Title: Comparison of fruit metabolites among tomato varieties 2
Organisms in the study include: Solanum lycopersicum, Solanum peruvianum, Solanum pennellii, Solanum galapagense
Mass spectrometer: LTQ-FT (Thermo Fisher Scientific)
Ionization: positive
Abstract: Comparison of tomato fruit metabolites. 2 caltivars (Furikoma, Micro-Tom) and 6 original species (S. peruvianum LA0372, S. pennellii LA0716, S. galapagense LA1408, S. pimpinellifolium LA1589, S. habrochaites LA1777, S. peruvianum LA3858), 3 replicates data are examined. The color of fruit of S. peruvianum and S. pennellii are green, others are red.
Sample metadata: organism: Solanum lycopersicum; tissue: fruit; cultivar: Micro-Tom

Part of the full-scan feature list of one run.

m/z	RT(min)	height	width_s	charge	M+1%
810.450	41.31	4.8e3	10	-	-
338.342	41.34	6.7e4	50	1	27
308.001	41.37	2.2e4	18	-	-
611.274	41.37	7.3e3	23	-	-
758.542	41.37	5.2e3	16	-	-
266.233	41.40	3.1e4	10	-	-
1102.665	41.40	7.1e3	32	-	-
818.415	41.42	1.5e4	46	-	-
760.441	41.42	1.3e4	32	-	-
787.589	41.42	1.0e4	23	-	-
379.044	41.42	8.0e3	14	-	-
311.995	41.42	7.2e3	14	-	-
783.574	41.45	4.3e4	242	-	-
249.206	41.45	2.8e4	16	-	-
339.345	41.45	1.4e4	16	-	-
610.214	41.45	8.8e3	27	-	-
309.998	41.48	2.1e4	21	-	-
540.939	41.48	1.5e4	10	-	-
380.043	41.48	6.8e3	12	-	-
540.629	41.54	6.0e3	21	-	-
235.132	41.54	3.7e3	16	-	-
540.604	41.57	2.0e4	29	-	-
723.434	41.57	1.2e4	16	-	-
1132.744	41.57	1.1e4	25	-	-
783.555	41.57	5.5e3	11	-	-
541.283	41.60	4.1e4	247	-	-
249.206	41.60	2.7e4	9	-	-
381.036	41.60	2.5e4	18	-	-
545.945	41.60	1.5e4	14	-	-
239.212	41.60	1.2e4	23	-	-
611.277	41.60	1.1e4	19	-	-
236.178	41.60	7.8e3	14	-	-
338.346	41.60	7.1e3	12	-	-
758.470	41.60	6.7e3	12	-	-
770.572	41.66	1.0e4	25	-	-
266.233	41.69	3.1e4	30	-	-
142.098	41.72	1.2e4	60	-	-
726.509	41.72	1.2e4	23	-	-
345.283	41.72	8.8e3	12	-	-
469.355	41.75	4.7e4	483	-	-
339.346	41.75	1.4e4	47	-	-
810.937	41.75	1.1e4	117	-	-
609.240	41.75	8.9e3	72	-	-
541.628	41.75	5.1e3	14	-	-
553.263	41.78	6.8e3	23	-	-
757.561	41.81	1.6e4	55	-	-
239.212	41.81	1.2e4	31	-	-
1139.618	41.81	8.5e3	57	-	-
376.050	41.81	6.5e3	32	-	-
308.001	41.84	2.3e4	13	-	-
811.403	41.84	1.5e4	80	-	-
540.621	41.84	1.4e4	32	-	-
376.023	41.84	4.2e3	16	-	-
610.274	41.87	3.6e4	271	-	-
249.206	41.87	2.6e4	25	-	-
309.998	41.87	2.3e4	16	-	-
382.030	41.87	2.0e4	114	-	-
1120.734	41.87	1.2e4	52	-	-
1118.688	41.87	1.0e4	29	-	-
760.557	41.87	9.8e3	9	-	-
610.306	41.87	6.7e3	90	-	-
381.036	41.90	2.5e4	14	-	-
817.516	41.96	1.1e4	29	-	-
1068.619	41.99	1.4e4	7	-	-
812.620	41.99	1.0e4	31	-	-
1102.664	41.99	8.8e3	39	-	-
761.573	41.99	7.4e3	78	-	-
786.622	41.99	4.6e3	13	-	-
308.001	42.02	2.0e4	9	-	-
540.939	42.02	1.7e4	60	-	-
545.945	42.02	1.1e4	49	3	87
469.362	42.02	4.6e3	7	-	-
309.998	42.05	2.3e4	13	-	-
143.118	42.05	1.0e4	40	-	-
198.185	42.08	9.7e3	24	-	-
811.439	42.08	7.9e3	11	-	-
541.274	42.08	7.8e3	27	-	-
1253.537	42.11	1.1e4	83	-	-
612.210	42.11	8.5e3	26	-	-
381.036	42.14	2.6e4	7	-	-
1140.617	42.17	4.9e3	13	-	-
249.206	42.20	2.8e4	17	-	-
540.604	42.20	1.7e4	22	-	-
812.421	42.20	7.7e3	35	-	-
810.450	42.20	6.6e3	59	-	-
308.001	42.23	2.4e4	22	-	-
309.998	42.23	1.8e4	8	-	-
784.605	42.23	6.7e3	31	-	-
760.570	42.27	1.4e4	75	-	-
548.336	42.27	1.4e4	7	-	-
818.484	42.27	1.2e4	9	-	-
546.320	42.27	9.5e3	11	-	-
236.178	42.27	6.0e3	37	-	-
266.233	42.30	3.3e4	33	-	-
695.467	42.30	1.3e4	44	-	-
611.275	42.30	8.2e3	38	-	-
380.042	42.30	6.9e3	41	-	-
377.033	42.30	5.3e3	18	-	-
828.541	42.39	1.8e4	28	-	-
540.604	42.39	1.6e4	11	-	-
470.358	42.39	1.5e4	55	-	-
788.612	42.39	1.5e4	104	-	-
381.036	42.42	2.8e4	28	-	-
469.348	42.42	1.1e4	46	-	-
878.543	42.42	1.0e4	20	-	-
1118.686	42.42	6.2e3	15	-	-
327.272	42.45	1.2e4	35	-	-
376.023	42.45	8.3e3	18	-	-
784.556	42.48	9.2e3	37	-	-
782.540	42.48	7.5e3	18	-	-
378.020	42.48	7.0e3	9	-	-
810.952	42.48	3.9e3	11	-	-
695.467	42.51	1.5e4	36	-	-
308.001	42.54	2.4e4	13	-	-
239.212	42.54	9.4e3	35	-	-
236.187	42.54	7.8e3	16	-	-
469.359	42.60	2.5e4	9	-	-
309.998	42.66	2.4e4	44	-	-
818.917	42.66	1.2e4	22	-	-
224.186	42.66	8.5e3	15	-	-
1103.708	42.69	1.5e4	73	-	-
760.516	42.69	1.0e4	36	-	-
376.050	42.69	6.9e3	24	-	-
308.001	42.73	2.1e4	9	-	-
745.559	42.73	1.1e4	55	-	-
810.454	42.73	5.4e3	17	-	-
381.036	42.75	2.6e4	9	-	-
760.570	42.75	1.3e4	29	-	-
380.041	42.78	8.6e3	72	-	-
236.190	42.78	6.3e3	17	-	-
381.036	42.84	2.7e4	13	-	-
825.488	42.84	1.7e4	8	-	-
540.604	42.87	1.9e4	29	-	-
741.530	42.87	8.1e3	50	-	-
377.034	42.87	5.5e3	19	-	-
378.039	42.89	4.7e4	92	-	-
249.206	42.89	2.3e4	37	-	-
382.030	42.89	1.9e4	52	-	-
818.917	42.89	1.1e4	39	-	-
239.212	42.89	8.7e3	18	-	-
541.275	42.89	8.1e3	11	-	-
1139.620	42.89	7.6e3	10	-	-
376.050	42.89	6.3e3	37	-	-
266.233	42.92	3.2e4	26	-	-
496.314	42.92	8.9e3	10	-	-
1104.618	42.95	2.7e4	11	1	53
496.353	42.95	1.7e4	20	1	52
377.046	42.95	1.0e4	42	-	-
812.425	42.97	5.9e3	13	-	-
610.215	43.06	9.5e3	31	-	-
609.240	43.08	7.3e3	36	-	-
810.436	43.14	1.5e4	108	-	-
376.023	43.14	6.3e3	66	-	-
266.233	43.17	2.4e4	17	-	-
308.001	43.17	2.2e4	30	-	-
295.227	43.17	1.1e4	10	-	-
540.631	43.17	4.9e3	7	-	-
671.466	43.19	9.4e3	28	-	-
316.285	43.22	1.5e4	12	-	-
1132.741	43.25	9.5e3	11	-	-
1102.668	43.25	6.4e3	12	-	-
522.357	43.28	5.6e4	18	1	27
249.206	43.31	2.1e4	14	-	-
610.297	43.31	1.4e4	97	-	-
698.487	43.31	1.2e4	16	-	-
522.348	43.31	1.0e4	25	-	-
757.562	43.31	8.7e3	16	-	-
266.233	43.34	2.9e4	7	-	-
381.036	43.34	2.6e4	24	-	-
1253.538	43.34	1.0e4	11	-	-
786.622	43.34	8.1e3	24	-	-
740.453	43.34	7.6e3	12	-	-
559.459	43.40	2.6e4	7	-	-
1120.737	43.40	1.1e4	28	-	-
937.593	43.43	2.7e4	39	-	-
760.604	43.49	6.2e3	13	-	-
377.047	43.52	8.5e3	34	-	-
609.311	43.52	7.2e3	48	-	-
785.593	43.55	4.6e4	272	-	-
266.233	43.55	2.7e4	27	-	-
382.030	43.55	2.3e4	64	-	-
249.206	43.55	2.2e4	27	-	-
760.516	43.55	7.8e3	104	-	-
611.278	43.55	5.6e3	22	-	-
613.485	43.58	4.3e4	38	1	49
938.597	43.58	1.7e4	34	-	-
955.622	43.58	1.6e4	29	-	-
327.272	43.58	1.3e4	55	-	-
786.567	43.58	1.2e4	20	-	-
540.957	43.58	7.4e3	46	-	-
775.539	43.61	4.2e4	39	1	55
810.939	43.61	1.3e4	137	-	-
545.945	43.61	1.2e4	34	-	-
239.212	43.61	9.3e3	20	-	-
271.188	43.61	8.1e3	11	-	-
295.227	43.64	2.8e4	11	-	-
308.001	43.64	2.3e4	32	-	-
470.358	43.64	1.5e4	53	-	-
810.373	43.64	6.7e3	15	-	-
381.036	43.67	3.0e4	23	-	-
954.619	43.67	2.8e4	36	-	-
309.998	43.67	2.6e4	21	-	-
540.939	43.67	1.5e4	43	-	-
741.529	43.67	1.0e4	46	-	-
379.044	43.67	9.5e3	70	-	-
1253.538	43.67	8.9e3	38	-	-
253.086	43.67	6.2e3	18	-	-
697.483	43.70	3.1e4	242	-	-
786.587	43.70	2.6e4	20	-	-
798.568	43.70	1.3e4	16	-	-
784.557	43.70	9.1e3	14	-	-
469.348	43.73	9.2e3	29	-	-
378.039	43.79	5.3e4	29	-	-
698.486	43.79	1.3e4	23	-	-
540.622	43.79	1.1e4	39	-	-
380.043	43.79	9.1e3	36	-	-
540.631	43.79	6.3e3	20	-	-
811.402	43.82	1.3e4	25	-	-
788.614	43.82	1.1e4	9	-	-
838.636	43.85	7.3e3	12	-	-
707.438	43.88	1.2e4	16	-	-
808.574	43.91	1.6e4	50	-	-
812.621	43.91	1.3e4	57	-	-
787.590	43.91	1.1e4	41	-	-
541.274	43.91	1.1e4	14	-	-
1124.647	43.91	6.0e3	18	-	-
266.233	43.94	2.2e4	16	-	-
728.527	43.94	1.9e4	90	-	-
1123.721	43.94	6.8e3	23	-	-
609.293	44.00	4.5e4	192	-	-
811.923	44.00	3.0e4	102	-	-
327.272	44.00	1.5e4	23	-	-
1495.761	44.00	9.9e3	14	-	-
377.034	44.00	6.6e3	80	-	-
812.429	44.00	5.5e3	9	-	-
198.186	44.03	6.4e3	7	-	-
610.215	44.03	5.6e3	11	-	-
308.001	44.06	2.4e4	22	-	-
309.998	44.06	2.1e4	16	-	-
249.206	44.12	2.0e4	18	-	-
738.501	44.12	1.1e4	28	-	-
266.233	44.15	2.7e4	21	-	-
770.553	44.15	7.4e3	50	-	-
931.604	44.21	2.2e4	32	1	55
253.086	44.21	8.4e3	12	-	-
378.039	44.24	4.8e4	23	-	-
810.383	44.24	1.3e4	22	-	-
1103.708	44.24	1.2e4	91	-	-
239.212	44.24	7.0e3	16	-	-
736.496	44.27	7.5e4	58	1	49
740.526	44.27	2.2e4	233	-	-
736.477	44.27	9.6e3	48	-	-
810.453	44.27	6.1e3	44	-	-
309.998	44.30	2.1e4	18	-	-
784.570	44.30	1.5e4	82	1	63
811.402	44.30	1.2e4	22	-	-
143.118	44.30	7.4e3	14	-	-
1119.549	44.30	7.3e3	16	-	-
1123.718	44.30	6.5e3	12	-	-
541.618	44.36	1.4e4	75	-	-
470.358	44.39	1.0e4	12	-	-
271.189	44.39	8.1e3	23	-	-
308.001	44.42	2.6e4	24	-	-
249.206	44.42	2.2e4	37	-	-
786.622	44.42	8.2e3	33	-	-
381.036	44.45	2.7e4	72	-	-
309.998	44.45	2.6e4	21	-	-
702.510	44.45	2.3e4	90	1	39
1101.663	44.45	1.0e4	21	-	-
610.213	44.45	8.6e3	16	-	-
469.347	44.45	7.0e3	16	-	-
377.050	44.45	5.8e3	9	-	-
784.606	44.47	1.1e4	14	-	-
786.573	44.47	9.2e3	38	-	-
609.240	44.47	8.0e3	57	-	-
142.098	44.47	5.9e3	14	-	-
540.604	44.50	1.8e4	61	3	74
1119.693	44.53	5.9e3	10	-	-
382.030	44.56	1.4e4	14	-	-
1254.542	44.56	8.4e3	52	-	-
758.600	44.56	6.2e3	19	-	-
759.594	44.56	4.6e3	10	-	-
810.437	44.59	1.3e4	17	-	-
380.041	44.59	9.0e3	123	-	-
770.573	44.65	4.4e4	171	-	-
266.233	44.65	2.4e4	40	-	-
235.176	44.65	9.7e3	45	-	-
345.283	44.65	9.1e3	47	-	-
610.305	44.65	5.6e3	28	-	-
744.557	44.68	3.6e4	144	1	43
810.385	44.68	1.3e4	44	-	-
810.956	44.68	1.1e4	9	-	-
239.212	44.68	8.8e3	14	-	-
1118.690	44.68	7.9e3	28	-	-
1124.647	44.68	7.4e3	38	-	-
786.639	44.68	7.0e3	9	-	-
1139.617	44.68	6.9e3	33	-	-
1102.667	44.68	6.6e3	16	-	-
522.357	44.71	4.5e4	28	1	35
308.001	44.71	2.5e4	9	-	-
540.622	44.71	1.2e4	28	-	-
810.561	44.73	1.7e4	14	-	-
522.348	44.73	1.1e4	24	-	-
1253.539	44.76	1.1e4	30	-	-
553.264	44.76	9.3e3	28	-	-
786.588	44.79	2.5e4	62	1	42
771.576	44.79	2.1e4	142	-	-
382.030	44.82	1.6e4	10	-	-
738.500	44.82	6.1e3	9	-	-
309.998	44.85	2.6e4	9	-	-
787.610	44.88	6.4e4	392	-	-
470.358	44.88	1.3e4	93	-	-
1132.744	44.91	9.1e3	24	-	-
540.629	44.91	5.5e3	24	-	-
766.537	44.94	2.1e4	21	-	-
540.939	44.94	1.4e4	26	-	-
309.998	44.97	2.3e4	31	-	-
1101.663	44.97	7.7e3	18	-	-
609.313	44.97	7.3e3	54	-	-
610.297	44.99	1.4e4	14	-	-
728.527	44.99	1.0e4	33	-	-
812.620	44.99	9.1e3	36	-	-
376.023	44.99	7.1e3	50	-	-
610.262	44.99	7.0e3	14	-	-
786.637	44.99	6.5e3	19	-	-
810.451	44.99	6.1e3	24	-	-
609.241	44.99	5.1e3	10	-	-
236.185	45.02	6.7e4	9	1	10
860.535	45.02	1.7e4	35	-	-
844.537	45.02	7.0e3	24	-	-
624.390	45.05	1.7e4	12	-	-
415.199	45.05	9.0e3	16	-	-
611.277	45.08	6.5e3	12	-	-
716.540	45.11	5.2e3	9	-	-
722.509	45.14	4.2e4	18	1	38
540.604	45.14	1.9e4	33	-	-
541.617	45.14	1.4e4	42	-	-
770.538	45.14	1.3e4	23	-	-
759.549	45.14	9.5e3	18	-	-
378.020	45.14	9.3e3	174	-	-
540.622	45.14	8.7e3	16	-	-
279.160	45.23	2.7e4	14	-	-
609.240	45.23	7.2e3	14	-	-
758.618	45.23	6.8e3	14	-	-
1119.692	45.23	6.6e3	35	-	-
378.039	45.26	5.1e4	43	-	-
376.050	45.29	7.9e3	28	-	-
382.030	45.32	1.7e4	31	-	-
545.946	45.32	1.2e4	26	-	-
311.995	45.32	9.0e3	10	-	-
678.481	45.34	6.3e4	19	1	37
266.233	45.34	2.3e4	55	-	-
716.508	45.34	1.0e4	24	-	-
759.592	45.34	1.0e4	31	-	-
309.998	45.37	2.5e4	19	-	-
327.272	45.40	1.5e4	66	-	-
811.402	45.40	1.1e4	37	-	-
1124.645	45.40	9.2e3	35	-	-
770.543	45.40	7.2e3	10	-	-
1140.621	45.40	6.3e3	23	-	-
810.436	45.43	1.4e4	17	-	-
818.416	45.43	1.3e4	80	-	-
541.618	45.43	8.2e3	20	-	-
1103.709	45.46	1.3e4	51	-	-
546.401	45.46	1.2e4	10	-	-
236.178	45.46	7.3e3	17	-	-
382.030	45.49	2.2e4	92	-	-
810.384	45.49	1.2e4	18	-	-
345.282	45.52	1.2e4	13	-	-
308.001	45.54	2.3e4	55	-	-
788.613	45.54	1.5e4	159	-	-
236.186	45.54	8.9e3	12	-	-
540.957	45.54	6.8e3	18	-	-
381.036	45.57	2.5e4	13	-	-
540.940	45.57	1.1e4	16	-	-
770.535	45.57	1.0e4	29	-	-
634.441	45.60	1.1e4	25	-	-
811.905	45.60	7.6e3	17	-	-
784.549	45.60	5.0e3	12	-	-
327.272	45.63	1.4e4	26	-	-
786.633	45.68	6.0e3	20	-	-
590.417	45.71	1.9e4	20	1	40
310.311	45.71	1.5e4	24	-	-
590.439	45.71	7.5e3	10	-	-
381.037	45.76	2.4e4	13	-	-
611.357	45.76	1.4e4	21	-	-
810.885	45.76	7.2e3	13	-	-
860.534	45.79	9.5e3	20	-	-
609.313	45.84	7.6e3	13	-	-
546.392	45.87	2.9e4	18	-	-
567.331	45.87	2.3e4	13	-	-
1141.666	45.87	1.9e4	60	-	-
376.051	45.87	8.1e3	29	-	-
376.108	45.87	5.9e3	8	-	-
378.040	45.90	4.9e4	35	-	-
381.036	45.90	2.5e4	25	-	-
560.417	45.90	1.6e4	18	-	-
469.348	45.90	1.1e4	89	-	-
553.598	45.90	9.9e3	14	-	-
376.023	45.90	7.1e3	44	-	-
